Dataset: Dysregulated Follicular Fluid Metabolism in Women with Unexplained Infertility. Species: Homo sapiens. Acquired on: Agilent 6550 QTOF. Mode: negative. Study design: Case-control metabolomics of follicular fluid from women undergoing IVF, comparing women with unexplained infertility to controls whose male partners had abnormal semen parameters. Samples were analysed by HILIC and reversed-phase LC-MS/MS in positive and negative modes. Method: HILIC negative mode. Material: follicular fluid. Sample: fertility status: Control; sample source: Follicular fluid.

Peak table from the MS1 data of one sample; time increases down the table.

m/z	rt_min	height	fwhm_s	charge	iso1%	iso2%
154.9720	0.17	6.2e2	5	-	-	-
265.8421	0.20	4.8e2	9	-	-	-
258.8212	0.26	4.8e2	6	-	-	-
176.0450	0.29	4.5e2	13	-	-	-
274.8877	0.32	4.6e2	9	-	-	-
231.8723	0.32	4.2e2	8	-	-	-
172.9581	0.32	4.1e2	8	-	-	-
159.8786	0.32	3.7e2	11	-	-	-
312.8272	0.34	3.2e2	15	-	-	-
262.9206	0.36	3.4e2	14	-	-	-
121.0294	0.36	3.2e2	6	-	-	-
154.9715	0.37	6.1e2	10	-	-	-
181.8972	0.39	7.4e2	23	-	-	-
284.0672	0.39	6.6e2	30	-	-	-
193.8593	0.41	3.6e2	10	-	-	-
146.9392	0.41	3.3e2	13	-	-	-
140.9176	0.42	5.0e2	10	-	-	-
256.9545	0.42	4.4e2	11	-	-	-
231.8721	0.42	3.9e2	11	-	-	-
365.0500	0.44	4.1e2	14	-	-	-
115.0397	0.44	3.5e2	13	-	-	-
119.9141	0.44	3.4e2	20	-	-	-
256.8238	0.44	3.3e2	5	-	-	-
138.9176	0.46	7.4e2	25	-	-	-
194.8600	0.46	5.2e2	11	-	-	-
171.0168	0.46	4.7e2	10	-	-	-
247.0010	0.46	4.6e2	8	-	-	-
263.8350	0.46	4.4e2	9	-	-	-
417.6443	0.46	3.6e2	20	-	-	-
315.8344	0.47	8.2e2	12	-	-	-
217.8574	0.47	5.9e2	15	-	-	-
170.9884	0.47	4.9e2	11	-	-	-
225.8964	0.47	4.2e2	11	-	-	-
305.0493	0.47	3.2e2	7	-	-	-
216.9271	0.51	9.8e2	10	-	-	-
247.0388	0.51	7.7e2	13	-	-	-
206.9390	0.51	3.4e2	8	-	-	-
336.0654	0.53	4.8e2	15	-	-	-
210.9497	0.53	4.7e2	7	-	-	-
263.8405	0.53	3.8e2	10	-	-	-
274.8825	0.53	3.3e2	9	-	-	-
423.0579	0.56	7.6e2	10	-	-	-
168.9474	0.56	7.1e2	10	-	-	-
133.0135	0.56	4.3e2	15	-	-	-
481.0197	0.56	3.7e2	6	-	-	-
196.9412	0.58	2.7e2	7	-	-	-
207.0373	0.59	6.5e2	4	-	-	-
172.9575	0.59	4.4e2	7	-	-	-
281.8507	0.59	3.8e2	15	-	-	-
417.0038	1.24	8.9e2	18	-	-	-
611.1440	1.31	8.5e2	47	-	-	-
152.8823	1.31	8.5e2	15	-	-	-
338.0586	1.31	7.9e2	14	-	-	-
170.9878	1.31	5.8e2	38	-	-	-
229.8700	1.35	7.0e2	13	-	-	-
136.9173	1.35	7.0e2	46	-	-	-
283.2643	1.35	5.9e2	18	-	-	-
165.8408	1.38	9.6e2	36	-	-	-
154.9738	1.38	5.6e2	28	-	-	-
633.1250	1.38	5.3e2	21	-	-	-
262.8552	1.43	9.9e2	23	-	-	-
242.9427	1.43	6.6e2	21	-	-	-
202.8018	1.43	4.9e2	52	-	-	-
545.0141	1.43	4.8e2	11	-	-	-
487.0523	1.43	4.8e2	9	-	-	-
116.9942	1.43	4.3e2	21	-	-	-
340.8962	1.48	1.0e3	11	-	-	-
181.8371	1.48	9.9e2	27	-	-	-
267.8458	1.48	9.9e2	25	-	-	-
123.0074	1.48	9.3e2	17	-	-	-
240.9442	1.48	9.2e2	17	-	-	-
306.9179	1.48	7.6e2	20	-	-	-
395.9671	1.48	7.2e2	8	-	-	-
256.9568	1.48	7.0e2	20	-	-	-
165.0059	1.48	6.6e2	11	-	-	-
203.8302	1.48	6.4e2	11	-	-	-
611.0907	1.48	5.2e2	11	-	-	-
591.0893	1.48	5.1e2	8	-	-	-
807.1218	1.48	5.0e2	6	-	-	-
243.8821	1.48	4.8e2	12	-	-	-
324.9780	1.48	4.0e2	8	-	-	-
127.0042	1.48	3.9e2	19	-	-	-
320.9046	1.48	3.8e2	6	-	-	-
715.0679	1.50	9.5e2	6	-	-	-
375.8993	1.50	9.3e2	25	-	-	-
492.8933	1.50	9.1e2	8	-	-	-
430.9553	1.50	9.0e2	11	-	-	-
795.0113	1.50	8.8e2	6	-	-	-
183.9124	1.50	8.6e2	18	-	-	-
270.9727	1.50	8.5e2	19	-	-	-
264.9149	1.50	8.0e2	14	-	-	-
432.9432	1.50	7.7e2	8	-	-	-
342.8905	1.50	7.7e2	18	-	-	-
280.9994	1.50	7.5e2	14	-	-	-
666.9956	1.50	7.2e2	8	-	-	-
261.8910	1.50	6.8e2	16	-	-	-
662.9573	1.50	6.8e2	6	-	-	-
595.1272	1.50	6.6e2	6	-	-	-
322.9437	1.50	6.3e2	8	-	-	-
606.9922	1.50	6.0e2	6	-	-	-
